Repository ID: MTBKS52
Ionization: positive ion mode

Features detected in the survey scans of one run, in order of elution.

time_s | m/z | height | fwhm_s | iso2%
817 | 534.254 | 2.8e1 | 6 | -
817 | 685.056 | 2.2e1 | 5 | -
818 | 917.446 | 3.5e1 | 5 | -
818 | 115.969 | 3.1e1 | 18 | -
818 | 291.100 | 2.1e1 | 6 | -
818 | 304.961 | 3.3e1 | 9 | -
818 | 291.594 | 2.9e1 | 5 | -
818 | 543.126 | 1.9e1 | 4 | -
818 | 709.112 | 1.3e1 | 4 | -
819 | 417.211 | 5.5e1 | 17 | -
819 | 484.248 | 4.4e1 | 14 | -
819 | 578.143 | 3.4e1 | 5 | -
820 | 112.520 | 3.2e1 | 12 | -
820 | 270.585 | 2.1e1 | 3 | -
820 | 158.965 | 1.9e1 | 5 | -
820 | 156.993 | 1.1e1 | 8 | -
821 | 457.208 | 3.0e1 | 4 | -
821 | 154.968 | 1.3e1 | 5 | -
821 | 158.001 | 1.1e1 | 6 | -
822 | 580.163 | 1.4e1 | 5 | -
822 | 536.141 | 1.5e1 | 3 | -
823 | 182.958 | 2.3e1 | 4 | -
823 | 101.513 | 1.2e1 | 6 | -
824 | 337.255 | 6.4e1 | 9 | -
824 | 417.215 | 6.3e1 | 15 | -
824 | 376.295 | 2.3e1 | 6 | -
824 | 145.954 | 2.1e1 | 7 | -
825 | 435.227 | 2.2e1 | 3 | -
826 | 140.997 | 4.5e1 | 19 | -
826 | 466.232 | 3.0e1 | 3 | -
826 | 101.013 | 1.2e1 | 6 | -
826 | 223.986 | 2.3e1 | 3 | -
827 | 524.336 | 6.7e1 | 4 | -
827 | 115.966 | 2.5e1 | 5 | -
827 | 491.143 | 2.2e1 | 8 | -
827 | 101.508 | 1.2e1 | 4 | -
827 | 182.962 | 3.6e1 | 5 | -
827 | 263.228 | 2.5e1 | 6 | -
828 | 839.424 | 2.7e1 | 6 | -
828 | 284.898 | 2.0e1 | 5 | -
828 | 143.960 | 5.0e1 | 22 | -
829 | 137.964 | 1.1e1 | 4 | -
830 | 839.410 | 2.4e1 | 4 | -
830 | 525.344 | 1.4e1 | 4 | -
830 | 840.451 | 1.2e1 | 4 | -
830 | 141.981 | 4.6e1 | 8 | -
830 | 158.958 | 1.7e1 | 3 | -
830 | 117.963 | 1.1e1 | 12 | -
831 | 165.986 | 1.7e1 | 6 | -
831 | 545.347 | 1.1e1 | 5 | -
832 | 101.076 | 2.2e1 | 5 | -
833 | 505.223 | 1.5e1 | 3 | -
834 | 337.260 | 4.9e1 | 8 | -
834 | 243.876 | 4.5e1 | 4 | -
834 | 182.955 | 2.5e1 | 4 | -
834 | 491.127 | 1.9e1 | 5 | -
834 | 145.955 | 2.3e1 | 7 | -
834 | 158.960 | 1.9e1 | 6 | -
834 | 154.979 | 1.4e1 | 2 | -
835 | 115.966 | 2.3e1 | 6 | -
835 | 137.968 | 1.1e1 | 3 | -
837 | 110.022 | 2.5e1 | 8 | -
837 | 115.969 | 2.7e1 | 10 | -
837 | 311.254 | 1.9e1 | 5 | -
838 | 112.520 | 3.5e1 | 12 | -
838 | 117.965 | 1.3e1 | 3 | -
838 | 141.960 | 1.8e1 | 4 | -
838 | 165.990 | 1.4e1 | 3 | -
839 | 491.137 | 1.8e1 | 6 | -
839 | 143.961 | 6.1e1 | 15 | -
840 | 284.902 | 2.4e1 | 8 | -
840 | 313.895 | 1.1e1 | 5 | -
840 | 244.878 | 1.1e1 | 4 | -
841 | 113.967 | 1.4e1 | 23 | -
841 | 145.952 | 2.4e1 | 12 | -
842 | 184.982 | 6.7e1 | 38 | -
842 | 140.997 | 4.6e1 | 11 | -
842 | 110.018 | 1.7e1 | 9 | -
842 | 101.014 | 1.3e1 | 10 | -
843 | 243.872 | 5.0e1 | 10 | -
843 | 337.254 | 4.7e1 | 6 | -
843 | 141.984 | 3.9e1 | 3 | -
843 | 839.418 | 2.5e1 | 5 | -
843 | 311.248 | 1.3e1 | 8 | -
844 | 111.523 | 5.7e1 | 30 | -
844 | 355.265 | 2.5e1 | 5 | -
844 | 263.227 | 4.5e1 | 5 | -
844 | 243.876 | 4.0e1 | 9 | -
844 | 485.085 | 2.3e1 | 5 | -
844 | 101.512 | 1.2e1 | 16 | -
845 | 165.988 | 1.7e1 | 8 | -
845 | 100.016 | 2.6e1 | 9 | -
846 | 478.407 | 1.1e1 | 3 | -
846 | 114.021 | 1.1e1 | 3 | -
847 | 101.075 | 2.6e1 | 29 | -
848 | 336.141 | 4.5e1 | 5 | -
848 | 452.364 | 3.1e1 | 4 | -
848 | 590.522 | 1.1e1 | 5 | -
849 | 336.135 | 5.3e1 | 4 | -
849 | 571.427 | 1.7e1 | 7 | -
849 | 261.210 | 5.7e1 | 4 | -
849 | 111.521 | 5.0e1 | 10 | -
850 | 235.159 | 2.8e1 | 5 | -
850 | 574.502 | 1.3e1 | 7 | -
850 | 101.508 | 1.2e1 | 8 | -
852 | 531.359 | 6.9e1 | 5 | -
852 | 478.408 | 1.3e1 | 6 | -
852 | 186.976 | 3.4e1 | 6 | -
852 | 156.989 | 1.3e1 | 4 | -
852 | 840.414 | 1.2e1 | 8 | -
853 | 140.995 | 4.2e1 | 5 | -
853 | 115.967 | 2.7e1 | 11 | -
853 | 733.385 | 6.7e1 | 6 | -
853 | 728.422 | 1.8e1 | 4 | -
853 | 608.566 | 1.4e1 | 5 | -
854 | 711.407 | 4.3e1 | 6 | -
854 | 145.955 | 2.5e1 | 12 | -
854 | 385.166 | 1.4e1 | 5 | -
854 | 492.413 | 1.2e1 | 5 | -
854 | 101.010 | 1.2e1 | 6 | -
854 | 648.585 | 1.1e1 | 7 | -
854 | 244.873 | 1.1e1 | 4 | -
855 | 337.256 | 3.3e1 | 6 | -
855 | 112.520 | 4.1e1 | 19 | -
855 | 614.437 | 1.2e1 | 3 | -
856 | 141.984 | 4.4e1 | 16 | -
856 | 452.392 | 1.6e1 | 4 | -
856 | 110.019 | 1.7e1 | 6 | -
857 | 273.155 | 1.1e1 | 4 | -
857 | 600.353 | 3.5e1 | 6 | -
857 | 615.361 | 3.2e1 | 4 | -
857 | 263.232 | 2.4e1 | 3 | -
857 | 549.382 | 1.8e1 | 3 | -
858 | 633.370 | 6.1e1 | 4 | -
858 | 599.370 | 4.5e1 | 5 | -
858 | 617.371 | 3.5e1 | 4 | -
858 | 182.959 | 3.2e1 | 12 | -
858 | 634.364 | 2.7e1 | 4 | -
858 | 245.877 | 2.1e1 | 4 | -
858 | 144.987 | 1.3e1 | 6 | -
858 | 101.015 | 1.2e1 | 8 | -
858 | 140.999 | 4.3e1 | 3 | -
858 | 541.146 | 2.2e1 | 6 | -
859 | 592.549 | 1.3e1 | 6 | -
859 | 113.018 | 3.5e1 | 50 | -
860 | 596.573 | 1.1e1 | 4 | -
861 | 101.511 | 1.1e1 | 8 | -
861 | 644.548 | 1.1e1 | 8 | -
862 | 483.242 | 1.6e1 | 4 | -
862 | 571.425 | 1.6e1 | 5 | -
862 | 141.958 | 1.4e1 | 5 | -
862 | 594.569 | 1.1e1 | 5 | -
862 | 100.015 | 1.7e1 | 8 | -
863 | 578.141 | 1.2e1 | 4 | -
864 | 337.264 | 1.9e1 | 5 | -
864 | 539.154 | 6.2e1 | 7 | -
864 | 355.263 | 1.6e1 | 5 | -
865 | 466.236 | 6.0e1 | 4 | -
865 | 271.080 | 2.6e1 | 3 | -
865 | 443.295 | 1.4e1 | 3 | -
865 | 580.531 | 1.3e1 | 8 | -
865 | 378.323 | 1.2e1 | 5 | -
865 | 101.511 | 1.1e1 | 9 | -
865 | 590.515 | 1.1e1 | 4 | -
865 | 483.235 | 2.8e1 | 7 | -
865 | 145.953 | 2.7e1 | 4 | -
865 | 839.417 | 1.6e1 | 11 | -
865 | 685.064 | 1.2e1 | 6 | -
866 | 142.989 | 2.1e1 | 11 | -
866 | 606.536 | 1.4e1 | 6 | -
866 | 290.596 | 2.2e1 | 7 | -
866 | 578.526 | 1.6e1 | 6 | -
867 | 552.507 | 1.8e1 | 4 | -
867 | 302.963 | 1.8e1 | 3 | -
867 | 223.985 | 2.3e1 | 7 | -
867 | 482.449 | 1.5e1 | 6 | -
867 | 545.336 | 1.3e1 | 5 | -
868 | 138.973 | 1.8e1 | 4 | -
868 | 538.486 | 1.7e1 | 6 | -
868 | 494.442 | 1.7e1 | 5 | -
868 | 243.877 | 4.4e1 | 10 | -
868 | 592.525 | 1.7e1 | 7 | -
869 | 117.962 | 1.5e1 | 5 | -
869 | 634.565 | 1.4e1 | 3 | -
869 | 604.528 | 1.3e1 | 4 | -
869 | 367.172 | 4.8e1 | 5 | -
870 | 110.025 | 1.1e1 | 5 | -
870 | 480.423 | 1.8e1 | 6 | -
870 | 158.965 | 1.2e1 | 4 | -
871 | 571.435 | 1.7e1 | 3 | -
871 | 509.446 | 1.3e1 | 5 | -
872 | 149.022 | 1.2e1 | 9 | -
872 | 508.458 | 1.7e1 | 3 | -
872 | 532.448 | 1.3e1 | 4 | -
873 | 290.599 | 2.5e1 | 16 | -
873 | 540.156 | 2.5e1 | 9 | -
873 | 613.169 | 2.1e1 | 7 | -
873 | 606.560 | 1.2e1 | 5 | -
874 | 634.583 | 1.6e1 | 9 | -
874 | 646.574 | 1.5e1 | 3 | -
